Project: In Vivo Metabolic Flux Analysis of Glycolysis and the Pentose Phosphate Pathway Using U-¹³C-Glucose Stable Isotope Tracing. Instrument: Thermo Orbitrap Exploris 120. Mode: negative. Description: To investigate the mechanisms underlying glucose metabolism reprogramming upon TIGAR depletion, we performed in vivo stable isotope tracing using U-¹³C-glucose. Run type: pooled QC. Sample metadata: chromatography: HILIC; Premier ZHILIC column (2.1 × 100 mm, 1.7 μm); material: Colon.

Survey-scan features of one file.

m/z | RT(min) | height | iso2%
694.4804 | 0.37 | 2.8e5 | -
427.1578 | 0.37 | 2.5e5 | -
896.6360 | 0.37 | 2.4e5 | -
438.2688 | 0.38 | 2.7e5 | -
397.3320 | 0.38 | 2.7e5 | -
421.2720 | 0.38 | 2.6e5 | -
743.5415 | 0.39 | 2.7e5 | -
782.5331 | 0.39 | 2.5e5 | -
401.2093 | 0.39 | 2.4e5 | -
700.5270 | 0.39 | 2.3e5 | -
621.4285 | 0.40 | 2.7e5 | -
827.5588 | 0.40 | 2.6e5 | -
716.5218 | 0.40 | 2.3e5 | -
780.5169 | 0.40 | 2.3e5 | -
712.4923 | 0.40 | 2.1e5 | -
533.4557 | 0.40 | 2.1e5 | -
575.4441 | 0.40 | 2.1e5 | -
623.4428 | 0.40 | 2.5e5 | -
597.4281 | 0.40 | 2.1e5 | -
732.4463 | 0.40 | 2.0e5 | -
406.2623 | 0.40 | 1.9e5 | -
417.3372 | 0.41 | 1.6e5 | -
985.7655 | 0.41 | 1.2e5 | -
622.3723 | 0.41 | 9.2e4 | -
522.3192 | 0.42 | 2.4e5 | -
461.3630 | 0.42 | 2.1e5 | -
680.4145 | 0.42 | 1.6e5 | -
605.4060 | 0.42 | 1.3e5 | -
787.5967 | 0.43 | 1.7e5 | -
542.2878 | 0.43 | 1.5e5 | -
654.3402 | 0.43 | 1.4e5 | -
662.4396 | 0.43 | 1.6e5 | -
606.3414 | 0.44 | 2.8e5 | -
486.3295 | 0.44 | 2.4e5 | -
650.4389 | 0.44 | 2.4e5 | -
534.3191 | 0.44 | 2.1e5 | -
911.5618 | 0.44 | 2.0e5 | -
494.2890 | 0.44 | 1.8e5 | -
447.3478 | 0.44 | 1.7e5 | -
652.3830 | 0.44 | 1.7e5 | -
509.1969 | 0.44 | 1.6e5 | -
541.0818 | 0.44 | 9.8e4 | -
869.5599 | 0.45 | 1.6e5 | -
441.3006 | 0.46 | 2.7e5 | -
658.4099 | 0.46 | 2.4e5 | -
664.4551 | 0.46 | 2.8e5 | -
774.5657 | 0.46 | 2.7e5 | -
854.6277 | 0.46 | 2.0e5 | -
458.3341 | 0.46 | 1.5e5 | -
822.5654 | 0.47 | 2.7e5 | -
664.3800 | 0.47 | 2.6e5 | -
750.5662 | 0.47 | 2.3e5 | -
809.5158 | 0.47 | 1.9e5 | -
666.4711 | 0.48 | 2.4e5 | -
628.1979 | 0.49 | 2.8e5 | -
583.4117 | 0.49 | 2.6e5 | -
910.5523 | 0.51 | 2.5e5 | -
807.5024 | 0.52 | 2.6e5 | -
474.3304 | 0.53 | 2.0e5 | -
1021.6426 | 0.54 | 2.6e5 | -
498.2618 | 0.54 | 2.3e5 | -
943.6133 | 0.54 | 2.3e5 | -
905.5671 | 0.54 | 1.9e5 | -
819.5110 | 0.54 | 1.8e5 | -
495.3290 | 0.54 | 1.7e5 | -
503.3362 | 0.54 | 1.7e5 | -
696.3575 | 0.55 | 2.8e5 | -
457.2954 | 0.55 | 2.4e5 | -
584.3571 | 0.57 | 1.2e5 | -
532.2992 | 0.58 | 2.2e5 | -
579.2212 | 0.58 | 1.9e5 | -
722.5126 | 0.58 | 1.2e5 | -
652.3228 | 0.59 | 2.7e5 | -
815.5618 | 0.59 | 1.5e5 | -
483.2506 | 0.59 | 1.1e5 | -
869.6091 | 0.60 | 1.9e5 | -
865.5781 | 0.60 | 1.9e5 | -
626.3457 | 0.60 | 1.3e5 | -
562.3123 | 0.60 | 1.4e5 | -
474.2869 | 0.60 | 1.3e5 | -
892.6051 | 0.60 | 6.2e4 | -
486.2845 | 0.61 | 1.8e5 | -
664.3803 | 0.61 | 1.6e5 | -
641.0902 | 0.61 | 1.5e5 | -
789.5467 | 0.61 | 1.4e5 | -
609.3953 | 0.61 | 1.4e5 | -
534.2816 | 0.61 | 1.3e5 | -
748.5242 | 0.61 | 1.2e5 | -
1025.6344 | 0.61 | 1.1e5 | -
581.3201 | 0.61 | 9.0e4 | -
563.2714 | 0.61 | 7.8e4 | -
662.3642 | 0.61 | 7.0e4 | -
560.2971 | 0.62 | 1.1e5 | -
443.1703 | 0.62 | 6.5e4 | -
586.3551 | 0.63 | 1.3e5 | -
517.2541 | 0.63 | 1.1e5 | -
930.5819 | 0.63 | 1.0e5 | -
792.5718 | 0.63 | 9.3e4 | -
455.2842 | 0.63 | 5.5e4 | -
560.3302 | 0.63 | 8.5e4 | -
507.2127 | 0.63 | 6.9e4 | -
638.4370 | 0.63 | 6.3e4 | -
664.4176 | 0.63 | 6.2e4 | -
918.5878 | 0.63 | 5.3e4 | -
698.3588 | 0.64 | 8.8e4 | -
823.5613 | 0.64 | 8.4e4 | -
634.4085 | 0.64 | 6.2e4 | -
583.3369 | 0.65 | 1.7e5 | -
410.2390 | 0.65 | 1.3e5 | -
559.3294 | 0.65 | 1.1e5 | -
592.3612 | 0.65 | 9.4e4 | -
530.3245 | 0.65 | 7.2e4 | -
762.5830 | 0.66 | 8.7e4 | -
529.3131 | 0.66 | 6.7e4 | -
563.3178 | 0.66 | 4.7e4 | -
989.6575 | 0.68 | 4.6e4 | -
548.2988 | 0.68 | 5.5e4 | -
489.2621 | 0.69 | 7.0e4 | -
551.3182 | 0.69 | 5.3e4 | -
716.3158 | 0.69 | 4.9e4 | -
678.3988 | 0.69 | 4.5e4 | -
491.2387 | 0.70 | 2.3e5 | -
550.2544 | 0.70 | 5.8e4 | -
870.6175 | 0.70 | 4.7e4 | -
734.3220 | 0.70 | 4.2e4 | -
720.3472 | 0.71 | 2.4e5 | -
718.3308 | 0.71 | 2.2e5 | -
494.2129 | 0.71 | 6.6e4 | -
642.0915 | 0.71 | 6.5e4 | -
530.2791 | 0.71 | 4.3e4 | -
630.3765 | 0.71 | 4.2e4 | -
558.3541 | 0.71 | 3.9e4 | -
676.3205 | 0.71 | 1.4e5 | -
702.3371 | 0.71 | 7.5e4 | -
712.3358 | 0.71 | 5.4e4 | -
576.2702 | 0.71 | 5.4e4 | -
565.2864 | 0.72 | 8.0e4 | -
533.3026 | 0.72 | 5.6e4 | -
766.5393 | 0.72 | 4.4e4 | -
599.3693 | 0.72 | 3.7e4 | -
519.2696 | 0.73 | 7.7e4 | -
1041.6129 | 0.73 | 6.3e4 | -
436.2536 | 0.73 | 6.3e4 | -
494.2892 | 0.73 | 3.2e4 | -
581.2616 | 0.74 | 4.8e4 | -
730.3077 | 0.74 | 3.8e4 | -
500.2561 | 0.74 | 3.6e4 | -
574.3144 | 0.74 | 3.5e4 | -
457.2354 | 0.74 | 5.4e4 | -
570.2825 | 0.74 | 3.5e4 | -
510.1875 | 0.74 | 3.0e4 | -
638.4386 | 0.74 | 2.9e4 | -
551.2575 | 0.74 | 2.8e4 | -
395.2566 | 0.75 | 6.6e4 | -
393.2411 | 0.75 | 3.6e4 | -
553.2771 | 0.75 | 3.0e4 | -
567.3867 | 0.75 | 2.6e4 | -
561.2543 | 0.75 | 2.5e4 | -
816.5308 | 0.76 | 2.9e4 | -
856.5069 | 0.76 | 2.9e4 | -
845.5649 | 0.76 | 2.4e4 | -
596.3585 | 0.76 | 2.0e4 | -
624.3873 | 0.77 | 8.8e4 | -
1042.6148 | 0.77 | 4.1e4 | -
650.4036 | 0.77 | 3.1e4 | -
792.5728 | 0.77 | 2.8e4 | -
423.2515 | 0.77 | 3.1e4 | -
529.3121 | 0.77 | 2.7e4 | -
909.5508 | 0.77 | 2.6e4 | -
630.3776 | 0.77 | 2.2e4 | -
535.2426 | 0.78 | 3.3e4 | -
726.3893 | 0.78 | 2.7e4 | -
1046.6486 | 0.78 | 2.4e4 | -
902.6116 | 0.79 | 9.9e4 | -
518.2865 | 0.79 | 3.4e4 | -
465.3011 | 0.79 | 2.5e4 | -
462.2131 | 0.79 | 2.0e4 | -
451.0900 | 0.80 | 2.5e4 | -
567.3482 | 0.80 | 2.1e4 | -
688.3515 | 0.81 | 3.7e4 | -
704.3286 | 0.81 | 3.6e4 | -
543.2449 | 0.81 | 2.7e4 | -
770.3476 | 0.81 | 2.4e4 | -
955.5679 | 0.81 | 2.1e4 | -
632.3676 | 0.81 | 1.7e5 | -
628.2797 | 0.81 | 8.7e4 | -
630.3507 | 0.81 | 7.4e4 | -
612.3041 | 0.81 | 4.5e4 | -
541.2914 | 0.81 | 4.2e4 | -
559.2191 | 0.81 | 3.6e4 | -
479.2386 | 0.81 | 2.6e4 | -
928.6265 | 0.81 | 2.5e4 | -
604.3350 | 0.81 | 2.2e4 | -
602.2608 | 0.81 | 2.0e4 | -
930.6422 | 0.83 | 3.4e4 | -
639.3228 | 0.83 | 2.5e4 | -
904.6174 | 0.84 | 3.2e4 | -
629.2835 | 0.84 | 2.5e4 | -
536.2992 | 0.84 | 2.3e4 | -
892.6047 | 0.84 | 2.5e4 | -
555.3781 | 0.84 | 2.0e4 | -
553.3073 | 0.85 | 7.7e4 | -
665.4227 | 0.86 | 2.0e4 | -
560.2387 | 0.87 | 3.7e4 | -
844.5591 | 0.87 | 2.3e4 | -
510.2836 | 0.87 | 6.1e4 | -
635.3540 | 0.87 | 2.4e4 | -
720.2416 | 0.87 | 2.3e4 | -
970.5398 | 0.87 | 2.2e4 | -
900.5964 | 0.87 | 2.1e4 | -
606.3776 | 0.88 | 7.7e4 | -
527.3066 | 0.88 | 5.7e4 | -
465.2386 | 0.88 | 4.6e4 | -
620.2144 | 0.88 | 3.7e4 | -
423.2746 | 0.88 | 2.4e4 | -
582.2586 | 0.89 | 3.1e4 | -
648.2362 | 0.89 | 2.9e4 | -
536.2519 | 0.89 | 2.1e4 | -
622.2100 | 0.89 | 2.1e4 | -
609.2769 | 0.90 | 9.7e4 | -
524.3507 | 0.90 | 4.3e4 | -
660.2321 | 0.90 | 3.5e4 | -
1027.5914 | 0.90 | 3.2e4 | -
734.3224 | 0.90 | 2.8e4 | -
632.2594 | 0.90 | 2.6e4 | -
604.2387 | 0.90 | 2.4e4 | -
730.3085 | 0.90 | 2.3e4 | -
624.2244 | 0.91 | 4.5e4 | -
564.2551 | 0.91 | 3.6e4 | -
598.2306 | 0.91 | 3.0e4 | -
568.2666 | 0.91 | 1.0e5 | -
544.2670 | 0.91 | 8.2e4 | -
520.2683 | 0.91 | 5.9e4 | -
622.2670 | 0.91 | 4.5e4 | -
524.2469 | 0.91 | 4.4e4 | -
701.2890 | 0.91 | 3.5e4 | -
469.1532 | 0.91 | 3.3e4 | -
683.3756 | 0.91 | 3.1e4 | -
954.5632 | 0.91 | 3.0e4 | -
481.2123 | 0.91 | 2.8e4 | -
625.2515 | 0.92 | 8.2e4 | -
688.2927 | 0.92 | 4.6e4 | -
429.2618 | 0.92 | 2.9e4 | -
647.2330 | 0.94 | 6.2e4 | -
584.2372 | 0.94 | 4.7e4 | -
610.2788 | 0.94 | 3.4e4 | -
487.2683 | 0.94 | 2.2e4 | -
607.2919 | 0.94 | 7.7e4 | -
631.2570 | 0.94 | 4.3e4 | -
511.2864 | 0.94 | 2.1e4 | -
573.2961 | 0.95 | 4.8e4 | -
681.3216 | 0.95 | 4.3e4 | -
663.2078 | 0.95 | 2.2e4 | -
646.3066 | 0.95 | 2.0e4 | -
640.2397 | 0.96 | 6.4e4 | -
641.2400 | 0.96 | 4.5e4 | -
642.2378 | 0.96 | 4.2e4 | -
626.2538 | 0.96 | 3.1e4 | -
524.3406 | 0.97 | 3.1e4 | -
645.2609 | 0.97 | 3.0e4 | -
478.9744 | 0.97 | 2.0e4 | -
554.2624 | 0.98 | 7.9e4 | -
645.3033 | 0.98 | 4.2e4 | -
467.2048 | 0.98 | 2.1e4 | -
738.3912 | 0.98 | 2.1e4 | -
752.4139 | 0.99 | 3.3e4 | -
458.2576 | 0.99 | 2.6e4 | -
691.3907 | 0.99 | 2.4e4 | -
707.3330 | 0.99 | 2.2e4 | -
643.2877 | 1.00 | 1.0e5 | -
610.3945 | 1.00 | 4.7e4 | -
767.3856 | 1.00 | 3.8e4 | -
639.3148 | 1.00 | 2.1e4 | -
511.2296 | 1.00 | 2.1e4 | -
817.5007 | 1.00 | 2.0e4 | -
538.3133 | 1.01 | 1.0e5 | -
669.4092 | 1.01 | 9.3e4 | 12
874.5405 | 1.01 | 7.7e4 | -
877.5155 | 1.01 | 7.2e4 | -
585.3053 | 1.01 | 4.5e4 | -
451.2325 | 1.01 | 4.4e4 | -
686.4001 | 1.01 | 3.2e4 | -
737.3831 | 1.01 | 2.3e4 | -
613.2992 | 1.01 | 2.1e4 | -
612.4111 | 1.01 | 1.8e5 | 9
751.4101 | 1.01 | 8.6e4 | -
569.2724 | 1.01 | 7.5e4 | -
552.3899 | 1.01 | 6.6e4 | -
688.4150 | 1.01 | 5.0e4 | -
609.3898 | 1.01 | 3.4e4 | -
641.3298 | 1.01 | 3.0e4 | -
765.3611 | 1.01 | 3.0e4 | -
850.4952 | 1.01 | 2.7e4 | -
660.3845 | 1.01 | 2.2e4 | -
580.2191 | 1.01 | 2.1e4 | -
661.2990 | 1.01 | 2.0e4 | -
615.3857 | 1.02 | 6.4e4 | -
588.3671 | 1.02 | 4.3e4 | 42
876.5170 | 1.02 | 3.6e4 | -
754.3860 | 1.02 | 3.0e4 | -
770.3607 | 1.02 | 2.5e4 | -
482.1195 | 1.02 | 2.3e4 | -
396.9594 | 1.02 | 2.3e4 | -
593.2729 | 1.03 | 2.2e4 | -
617.2732 | 1.04 | 3.0e4 | -
393.2643 | 1.04 | 2.2e4 | -
425.2905 | 1.05 | 3.2e4 | -
620.2150 | 1.06 | 2.4e4 | -
496.2678 | 1.07 | 7.5e4 | -
469.1534 | 1.07 | 2.8e4 | -
663.2078 | 1.07 | 2.1e4 | -
609.2768 | 1.08 | 8.2e4 | -
647.2324 | 1.08 | 5.0e4 | -
631.2577 | 1.08 | 3.4e4 | -
608.2898 | 1.08 | 3.4e4 | -
454.2055 | 1.08 | 2.2e4 | -
625.2506 | 1.09 | 6.1e4 | -
469.2263 | 1.09 | 2.5e4 | -
720.2416 | 1.09 | 2.1e4 | -
606.2897 | 1.09 | 1.5e5 | -
644.2580 | 1.09 | 7.2e4 | -
705.2697 | 1.09 | 2.3e4 | -
572.2181 | 1.10 | 2.4e5 | 7
508.2315 | 1.10 | 7.1e4 | -
514.2842 | 1.10 | 6.8e4 | -
497.2710 | 1.10 | 2.6e4 | -
430.0827 | 1.11 | 7.0e4 | 31
622.2679 | 1.11 | 4.5e4 | -
808.2676 | 1.11 | 4.2e4 | -
404.0332 | 1.11 | 3.7e4 | -
575.1421 | 1.11 | 2.9e4 | -
829.3506 | 1.11 | 2.9e4 | -
589.1043 | 1.12 | 6.7e4 | -
587.2605 | 1.12 | 6.0e4 | -
704.2667 | 1.12 | 5.8e4 | -
590.1039 | 1.12 | 4.6e4 | -
408.1007 | 1.12 | 4.3e4 | -
468.0675 | 1.12 | 3.7e4 | -
591.1013 | 1.12 | 3.7e4 | -
813.3757 | 1.12 | 3.7e4 | -
522.3284 | 1.12 | 3.2e4 | -
653.2896 | 1.12 | 3.2e4 | -
467.2356 | 1.12 | 3.0e4 | -
671.1036 | 1.12 | 2.6e4 | 41
525.0396 | 1.12 | 2.4e4 | -
976.5475 | 1.12 | 2.4e4 | -
528.0605 | 1.12 | 2.3e4 | -
566.2721 | 1.12 | 2.1e4 | -
687.0821 | 1.12 | 2.0e4 | -
672.3609 | 1.12 | 2.0e4 | -
492.2579 | 1.13 | 1.1e5 | -
540.2940 | 1.13 | 7.8e4 | -
481.2127 | 1.13 | 5.4e4 | -
507.2051 | 1.13 | 4.4e4 | -
490.0900 | 1.13 | 4.3e4 | 42
637.1593 | 1.13 | 3.1e4 | -
520.2410 | 1.13 | 2.9e4 | -
854.3427 | 1.13 | 2.6e4 | -
465.0316 | 1.13 | 2.4e4 | -
689.2940 | 1.13 | 2.1e4 | -
603.2338 | 1.13 | 2.0e4 | -
505.2566 | 1.13 | 2.6e5 | 10
756.3669 | 1.13 | 9.7e4 | 25
647.2696 | 1.13 | 7.2e4 | 17
838.3677 | 1.13 | 3.5e4 | 40
446.0570 | 1.13 | 3.2e4 | -
632.2974 | 1.13 | 3.1e4 | -
410.2886 | 1.13 | 3.1e4 | -
853.5225 | 1.13 | 3.0e4 | -
726.2572 | 1.13 | 2.8e4 | -
465.2386 | 1.14 | 7.9e4 | -
954.5618 | 1.14 | 4.5e4 | 25
669.2623 | 1.14 | 3.3e4 | -
970.5387 | 1.14 | 3.3e4 | -
434.1302 | 1.14 | 2.3e4 | -
992.5235 | 1.14 | 2.0e4 | -
713.2970 | 1.15 | 2.1e4 | -
815.5665 | 1.16 | 6.0e4 | -
552.2691 | 1.16 | 3.3e4 | -
729.2722 | 1.16 | 3.2e4 | -
631.2944 | 1.16 | 5.8e4 | -
565.2673 | 1.16 | 5.2e4 | -
837.5477 | 1.16 | 3.8e4 | -
443.2570 | 1.16 | 3.1e4 | 31
527.2397 | 1.16 | 2.4e4 | -
471.1467 | 1.16 | 2.3e4 | -
483.2096 | 1.16 | 2.2e4 | -
525.2498 | 1.16 | 2.0e4 | -
971.5427 | 1.16 | 2.0e4 | -
503.2676 | 1.17 | 1.3e5 | -
613.3398 | 1.17 | 3.1e4 | -
583.2408 | 1.17 | 2.5e4 | -
650.2427 | 1.17 | 2.2e4 | -
483.1158 | 1.18 | 7.9e4 | -
429.2617 | 1.18 | 5.7e4 | -
445.2359 | 1.18 | 2.3e4 | -
549.2913 | 1.19 | 1.4e5 | 17
551.2679 | 1.23 | 5.8e4 | -
489.0607 | 1.26 | 4.1e4 | -
505.0351 | 1.26 | 3.5e4 | -
